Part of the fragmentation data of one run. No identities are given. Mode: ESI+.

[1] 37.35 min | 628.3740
> 134.055	55
> 134.064	180
> 136.038	495
> 355.057	76
> 404.128	1885
> 415.255	110
> 516.255	1801
> 628.375	10000

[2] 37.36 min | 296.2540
> 59.051	1165
> 87.044	3650
> 101.058	1524
> 213.109	10000
> 237.107	6026

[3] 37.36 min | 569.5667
> 196.868	135
> 284.307	325
> 285.306	977
> 312.294	511
> 312.323	341
> 569.562	10000

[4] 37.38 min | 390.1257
> 73.052	1396
> 184.893	542
> 224.930	463
> 252.963	1949
> 266.016	975
> 267.006	5308
> 268.997	6997
> 281.051	2590
> 283.053	335
> 357.067	10000
> 357.087	1168

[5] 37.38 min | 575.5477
> 83.092	549
> 97.105	594
> 149.137	736
> 174.010	1987
> 247.245	1422
> 282.267	1570
> 282.284	10000
> 291.930	515
> 294.272	1034

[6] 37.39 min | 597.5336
> 313.332	10000

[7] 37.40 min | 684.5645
> 73.049	1538
> 147.065	2105
> 207.028	2327
> 221.079	3263
> 267.001	3321
> 281.049	1834
> 324.989	2481
> 341.005	4757
> 341.021	5918
> 355.072	7035
> 384.971	2147
> 400.983	2163
> 429.088	10000
> 667.541	5181

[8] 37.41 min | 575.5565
> 69.076	1875
> 134.022	871
> 247.233	4731
> 256.818	3616
> 258.820	6048
> 282.267	5876
> 282.280	7770
> 282.296	5747
> 294.284	10000
> 295.915	1294

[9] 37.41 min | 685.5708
> 221.091	1675
> 222.085	694
> 267.000	1248
> 281.056	1803
> 341.014	2089
> 342.015	801
> 355.062	1071
> 356.075	2065
> 429.095	1543
> 430.069	965
> 430.089	2473
> 667.532	722
> 668.531	1361
> 685.569	10000

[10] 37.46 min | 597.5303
> 312.291	849
> 313.333	1985
> 580.447	257
> 597.528	10000

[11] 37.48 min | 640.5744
> 71.089	737
> 89.057	825
> 133.083	2352
> 133.097	1008
> 177.112	3605
> 283.261	8946
> 311.285	514
> 371.231	2301
> 623.473	727
> 623.501	10000
> 623.523	9926
> 640.580	5714

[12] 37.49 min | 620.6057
> 80.951	833
> 198.861	943
> 256.821	1319
> 258.822	828
> 281.844	691
> 282.281	7089
> 294.270	1059
> 294.285	1766
> 575.528	1605
> 575.557	10000
> 602.566	1011
> 603.384	1770
> 603.432	1011
> 620.612	1025

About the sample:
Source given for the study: vinegar
Mass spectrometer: Agilent 5977B,  TripleTOF5600
Run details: material: commercial vinegar
Study: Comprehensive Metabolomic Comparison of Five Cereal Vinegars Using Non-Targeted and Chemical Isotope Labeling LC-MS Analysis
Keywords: GC-MS, LC-MS
Accession: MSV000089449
